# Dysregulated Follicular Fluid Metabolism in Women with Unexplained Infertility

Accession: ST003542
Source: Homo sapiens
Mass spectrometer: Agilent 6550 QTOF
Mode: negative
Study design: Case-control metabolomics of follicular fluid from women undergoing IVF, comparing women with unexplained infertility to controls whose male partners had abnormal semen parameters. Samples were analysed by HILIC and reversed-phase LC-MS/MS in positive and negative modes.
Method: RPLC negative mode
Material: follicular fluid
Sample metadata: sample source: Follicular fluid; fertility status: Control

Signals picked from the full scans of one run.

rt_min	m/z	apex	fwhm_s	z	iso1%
8.65	760.4677	3.9e3	35	1	41
8.65	599.0004	3.6e3	168	-	-
8.65	609.0043	3.3e3	189	-	-
8.65	621.0042	3.1e3	157	-	-
8.65	998.6077	2.8e3	37	-	-
8.65	342.2583	2.3e3	26	-	-
8.65	936.5849	1.6e3	14	-	-
8.74	619.0038	4.1e3	156	-	-
8.74	629.0064	3.5e3	127	-	-
8.74	631.0044	3.2e3	112	-	-
8.74	595.0021	3.2e3	158	-	-
8.74	645.0065	3.1e3	175	-	-
8.74	605.2934	2.1e3	23	-	-
8.74	493.3047	2.1e3	27	-	-
8.74	357.2132	1.9e3	23	-	-
8.74	363.2474	1.9e3	20	-	-
8.79	397.2100	4.7e3	29	-	-
8.79	766.5480	4.6e3	27	1	45
8.79	633.0055	3.4e3	81	-	-
8.79	661.0083	3.4e3	108	-	-
8.79	319.2204	3.3e3	67	-	-
8.79	659.0083	3.0e3	124	-	-
8.79	999.6241	2.9e3	57	-	-
8.79	816.5610	2.8e3	28	-	-
8.79	671.0111	2.5e3	71	-	-
8.79	339.2462	2.3e3	26	-	-
8.79	333.2114	2.2e3	26	-	-
8.79	561.2520	2.1e3	23	-	-
8.79	443.3091	2.0e3	30	-	-
8.79	457.3074	2.0e3	26	-	-
8.79	307.1982	1.3e3	23	-	-
8.85	550.9959	3.3e3	67	-	-
8.85	792.5629	3.3e3	27	1	48
8.85	665.0095	3.1e3	109	-	-
8.85	345.2355	2.9e3	32	-	-
8.85	225.2174	2.0e3	21	-	-
8.85	277.2115	1.8e3	14	-	-
8.93	651.0077	3.4e3	160	-	-
8.93	441.2496	3.4e3	27	-	-
8.93	679.0103	3.1e3	90	-	-
8.93	321.1709	3.1e3	31	-	-
8.93	830.4883	2.9e3	45	1	55
8.93	275.1627	2.5e3	41	-	-
8.93	351.2468	2.1e3	28	-	-
8.93	492.3009	2.0e3	37	-	-
8.93	765.0225	1.5e3	30	-	-
8.98	637.0028	3.6e3	108	-	-
8.98	681.0074	3.0e3	121	-	-
8.98	643.0083	3.0e3	123	-	-
8.98	685.0093	2.5e3	121	-	-
9.04	359.2286	5.2e3	24	-	-
9.04	413.2988	4.6e3	39	-	-
9.04	818.5782	4.4e3	30	1	50
9.04	842.5772	4.3e3	27	-	-
9.04	649.0049	3.1e3	119	-	-
9.04	313.2666	3.0e3	23	-	-
9.12	407.2715	4.7e3	55	-	-
9.12	647.0064	3.4e3	125	-	-
9.12	774.5520	3.1e3	18	-	-
9.12	693.0099	2.7e3	121	-	-
9.12	377.2623	2.7e3	30	-	-
9.12	341.2634	2.3e3	18	-	-
9.12	385.2292	2.2e3	35	-	-
9.12	353.2607	2.2e3	39	-	-
9.12	361.2312	2.0e3	14	-	-
9.17	453.3141	5.1e3	21	-	-
9.17	677.0102	3.0e3	136	-	-
9.17	683.0094	2.9e3	112	-	-
9.17	371.2533	2.8e3	21	-	-
9.17	675.0096	2.8e3	143	-	-
9.17	389.2614	2.7e3	13	-	-
9.17	673.0103	2.6e3	109	-	-
9.17	727.0134	2.4e3	97	-	-
9.17	818.4915	1.8e3	23	-	-
9.23	794.5785	3.5e3	25	-	-
9.23	563.3347	3.4e3	63	-	-
9.23	715.0118	3.1e3	104	-	-
9.23	936.6542	3.0e3	16	-	-
9.23	386.2308	3.0e3	21	-	-
9.23	643.2787	3.0e3	35	-	-
9.23	711.0131	2.9e3	98	-	-
9.23	323.1622	2.9e3	43	-	-
9.23	701.0101	2.7e3	95	-	-
9.23	691.0120	2.7e3	111	-	-
9.23	743.0148	2.3e3	40	-	-
9.23	755.0198	2.3e3	52	-	-
9.23	717.0146	2.1e3	56	-	-
9.29	497.2881	4.3e3	42	-	-
9.29	477.3154	3.7e3	27	-	-
9.29	669.0061	3.4e3	102	-	-
9.29	687.0081	2.7e3	105	-	-
9.29	695.0091	2.7e3	144	-	-
9.29	433.2910	2.7e3	39	-	-
9.29	689.0121	2.5e3	121	-	-
9.29	667.0046	2.5e3	109	-	-
9.29	671.0068	2.5e3	53	-	-
9.29	440.0663	2.3e3	24	-	-
9.29	735.0171	2.1e3	85	-	-
9.29	464.9969	2.0e3	36	-	-
9.34	462.3225	4.6e3	50	-	-
9.34	624.2946	4.5e3	26	-	-
9.34	423.3043	4.3e3	36	-	-
9.34	634.3239	4.2e3	28	-	-
9.34	305.2409	4.2e3	39	-	-
9.34	373.2676	3.9e3	26	-	-
9.34	335.2286	3.8e3	20	-	-
9.34	958.6552	3.1e3	23	-	-
9.34	525.3694	3.0e3	53	-	-
9.34	697.0134	2.8e3	86	-	-
9.34	380.9893	2.7e3	48	-	-
9.34	713.0105	2.6e3	110	-	-
9.34	703.0120	2.6e3	100	-	-
9.34	278.9846	2.6e3	75	-	-
9.34	699.0091	2.5e3	108	-	-
9.34	741.0191	2.4e3	70	-	-
9.34	745.0153	2.2e3	85	-	-
9.34	757.0216	2.0e3	48	-	-
9.34	739.0172	1.9e3	62	-	-
9.39	385.3248	5.2e3	24	-	-
9.39	416.0671	4.6e3	20	-	-
9.39	418.0638	3.8e3	20	-	-
9.39	102.9535	3.7e3	56	-	-
9.39	486.9978	2.6e3	82	-	-
9.39	707.0144	2.6e3	96	-	-
9.39	430.9942	2.6e3	23	-	-
9.39	153.8646	2.6e3	13	-	-
9.39	412.2877	2.5e3	13	-	-
9.39	269.2422	2.5e3	17	-	-
9.39	709.0126	2.4e3	111	-	-
9.39	705.0104	2.4e3	123	-	-
9.39	725.0141	2.3e3	108	-	-
9.39	521.3379	2.3e3	34	-	-
9.46	538.2619	3.1e3	16	-	-
9.46	719.0093	2.7e3	96	-	-
9.46	361.2427	2.6e3	13	-	-
9.46	362.2331	2.5e3	26	-	-
9.46	354.2938	2.4e3	18	-	-
9.46	984.6736	2.3e3	27	-	-
9.46	520.3295	2.2e3	18	-	-
9.51	375.2829	5.1e3	31	-	-
9.51	367.2582	4.8e3	44	-	-
9.51	354.9926	2.4e3	21	-	-
9.56	313.2325	4.7e3	34	-	-
9.56	499.3093	3.4e3	27	-	-
9.56	381.2763	3.4e3	24	-	-
9.56	459.3051	3.1e3	39	-	-
9.56	316.9880	2.6e3	18	-	-
9.56	236.9900	2.5e3	106	-	-
9.56	417.3273	2.3e3	25	-	-
9.64	417.2953	4.4e3	28	-	-
9.64	351.2832	3.1e3	17	-	-
9.64	388.2464	2.8e3	24	-	-
9.64	645.2927	2.3e3	24	-	-
9.69	426.3004	4.1e3	18	-	-
9.69	956.5883	3.2e3	18	-	-
9.69	326.9841	1.9e3	14	-	-
9.74	394.3243	5.1e3	21	-	-
9.74	409.2313	4.1e3	82	-	-
9.74	307.2584	3.3e3	18	-	-
9.74	549.3686	3.2e3	52	-	-
9.74	328.9866	2.9e3	92	-	-
9.74	960.6750	2.8e3	37	-	-
9.74	452.9939	2.5e3	37	-	-
9.74	974.6869	2.4e3	14	-	-
9.74	751.0169	2.3e3	78	-	-
9.80	282.9769	2.6e3	34	-	-
9.80	737.0157	2.4e3	89	-	-
9.80	747.0163	2.2e3	84	-	-
9.80	765.0153	2.2e3	47	-	-
9.86	687.2527	4.2e3	23	-	-
9.86	381.2253	4.1e3	27	-	-
9.86	410.3287	3.3e3	13	-	-
9.86	956.6809	3.0e3	13	-	-
9.86	468.9970	2.4e3	62	-	-
9.86	777.0094	2.1e3	28	-	-
9.91	415.2190	5.2e3	31	-	-
9.91	315.2483	4.8e3	47	-	-
9.91	333.2737	3.2e3	16	-	-
9.91	428.3132	3.0e3	13	-	-
9.91	240.9861	2.9e3	68	-	-
9.91	459.2439	2.7e3	16	-	-
9.91	623.3080	2.7e3	22	-	-
9.91	733.0117	2.4e3	105	-	-
9.91	743.0154	2.3e3	99	-	-
9.91	761.0095	2.3e3	23	-	-
9.95	435.2050	5.2e3	31	-	-
9.95	546.3389	4.7e3	19	-	-
9.95	964.7294	3.9e3	12	-	-
9.95	399.3223	3.0e3	12	-	-
9.95	391.3504	3.0e3	13	-	-
9.95	946.6974	2.8e3	15	-	-
10.01	401.3345	4.2e3	18	-	-
10.01	623.4418	4.1e3	21	-	-
10.01	944.6850	3.9e3	28	-	-
10.01	940.6514	3.8e3	19	-	-
10.01	353.2078	3.8e3	34	-	-
10.01	948.7102	3.7e3	15	-	-
10.01	463.2195	3.5e3	24	-	-
10.01	577.3971	3.3e3	13	-	-
10.01	300.9913	2.9e3	63	-	-
